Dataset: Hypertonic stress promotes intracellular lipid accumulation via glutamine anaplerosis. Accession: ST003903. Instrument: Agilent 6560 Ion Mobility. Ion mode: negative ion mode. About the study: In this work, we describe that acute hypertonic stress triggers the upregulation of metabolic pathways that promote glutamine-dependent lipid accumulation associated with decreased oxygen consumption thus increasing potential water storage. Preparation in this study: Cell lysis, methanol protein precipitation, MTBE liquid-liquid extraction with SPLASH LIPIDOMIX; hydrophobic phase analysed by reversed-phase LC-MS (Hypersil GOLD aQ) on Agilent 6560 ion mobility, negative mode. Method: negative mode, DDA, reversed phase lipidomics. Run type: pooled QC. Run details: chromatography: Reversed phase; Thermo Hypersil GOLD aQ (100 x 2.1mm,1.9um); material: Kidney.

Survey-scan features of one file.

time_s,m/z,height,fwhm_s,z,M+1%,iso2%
1056,737.0407,3.7e3,28,-,-,-
1056,803.0421,3.7e3,14,-,-,-
1056,1447.9596,7.3e3,18,-,-,-
1056,713.0166,4.8e3,13,-,-,-
1056,431.0092,4.3e3,5,-,-,-
1056,474.2853,4.2e3,22,-,-,-
1056,298.9961,4.0e3,7,-,-,-
1056,495.0166,3.7e3,31,-,-,-
1056,835.0511,3.7e3,71,-,-,-
1056,994.8209,3.5e3,5,-,-,-
1056,731.0295,3.5e3,9,-,-,-
1056,799.0501,3.5e3,20,-,-,-
1057,1421.9446,9.8e3,19,1,93,-
1057,1403.9769,4.2e3,21,-,-,-
1057,625.0329,4.1e3,36,-,-,-
1057,507.0253,3.9e3,8,-,-,-
1057,675.6995,3.9e3,33,-,-,-
1057,463.0181,3.5e3,8,-,-,-
1058,433.0142,4.5e3,28,-,-,-
1058,307.0013,4.5e3,20,-,-,-
1058,631.0301,3.5e3,5,-,-,-
1058,763.0437,3.9e3,119,-,-,-
1058,685.0384,3.7e3,48,-,-,-
1059,583.0298,4.3e3,14,-,-,-
1059,481.0148,4.2e3,5,-,-,-
1059,733.0419,4.0e3,229,-,-,-
1059,525.0226,4.0e3,13,-,-,-
1059,325.1851,3.8e3,38,-,-,-
1059,325.0022,3.7e3,9,-,-,-
1059,381.0167,3.7e3,7,-,-,-
1059,529.0212,3.6e3,19,-,-,-
1060,712.4864,4.7e3,18,-,-,-
1060,717.0405,4.0e3,22,-,-,-
1060,815.0487,3.9e3,275,-,-,-
1060,317.0033,3.8e3,12,-,-,-
1060,657.0352,3.8e3,28,-,-,-
1060,689.0328,3.8e3,14,-,-,-
1060,841.0496,3.7e3,66,-,-,-
1060,489.0196,3.5e3,32,-,-,-
1060,425.0109,3.5e3,15,-,-,-
1060,1448.9644,5.8e3,27,-,-,-
1060,629.0239,4.1e3,8,-,-,-
1060,531.0101,4.1e3,19,-,-,-
1061,699.9843,5.0e3,22,-,-,-
1061,431.0020,4.2e3,10,-,-,-
1061,1094.9297,4.2e3,24,-,-,-
1061,417.0119,4.0e3,23,-,-,-
1061,539.0250,3.8e3,19,-,-,-
1061,274.9984,3.7e3,10,-,-,-
1061,419.0082,3.6e3,6,-,-,-
1061,865.0560,3.5e3,46,-,-,-
1062,351.0060,4.4e3,31,-,-,-
1062,647.0379,3.9e3,15,-,-,-
1062,855.0522,3.7e3,226,-,-,-
1063,331.0018,4.0e3,4,-,-,-
1063,429.0155,3.7e3,14,-,-,-
1063,1375.9536,6.9e3,23,1,40,-
1063,611.0315,4.1e3,44,-,-,-
1063,647.0301,4.0e3,9,-,-,-
1063,609.0307,4.0e3,46,-,-,-
1063,511.0223,3.9e3,40,-,-,-
1063,395.0070,3.9e3,19,-,-,-
1063,283.0033,3.8e3,22,-,-,-
1063,463.0212,3.6e3,11,-,-,-
1063,905.0558,3.5e3,35,-,-,-
1063,393.0079,3.5e3,13,-,-,-
1064,944.9406,5.9e3,27,-,-,-
1064,401.0106,4.7e3,14,-,-,-
1064,681.0246,4.0e3,11,-,-,-
1064,575.0302,3.9e3,10,-,-,-
1064,286.9984,3.9e3,6,-,-,-
1064,587.0289,3.6e3,18,-,-,-
1064,651.0347,4.7e3,262,-,-,-
1064,641.0337,4.5e3,55,-,-,-
1064,515.0185,4.4e3,29,-,-,-
1064,607.0259,4.1e3,16,-,-,-
1064,336.9982,4.0e3,8,-,-,-
1064,797.0469,3.9e3,71,-,-,-
1064,345.0020,3.7e3,10,-,-,-
1064,439.0171,3.5e3,18,-,-,-
1065,593.0279,4.5e3,24,-,-,-
1065,236.9964,4.4e3,104,-,-,-
1065,787.0466,4.3e3,226,-,-,-
1065,675.0338,4.2e3,20,-,-,-
1065,719.0442,4.0e3,22,-,-,-
1065,829.0513,4.0e3,142,-,-,-
1065,324.9922,3.9e3,3,-,-,-
1065,301.0028,3.8e3,19,-,-,-
1065,563.0230,3.8e3,21,-,-,-
1065,595.0262,3.8e3,11,-,-,-
1065,863.0533,3.7e3,80,-,-,-
1065,298.9956,4.8e3,3,-,-,-
1065,242.9880,4.6e3,28,-,-,-
1065,383.0118,4.4e3,25,-,-,-
1065,497.0211,4.3e3,49,-,-,-
1065,601.0311,4.2e3,55,-,-,-
1065,613.0288,3.9e3,13,-,-,-
1065,457.0153,3.8e3,17,-,-,-
1065,597.0312,3.6e3,28,-,-,-
1065,709.0381,3.5e3,4,-,-,-
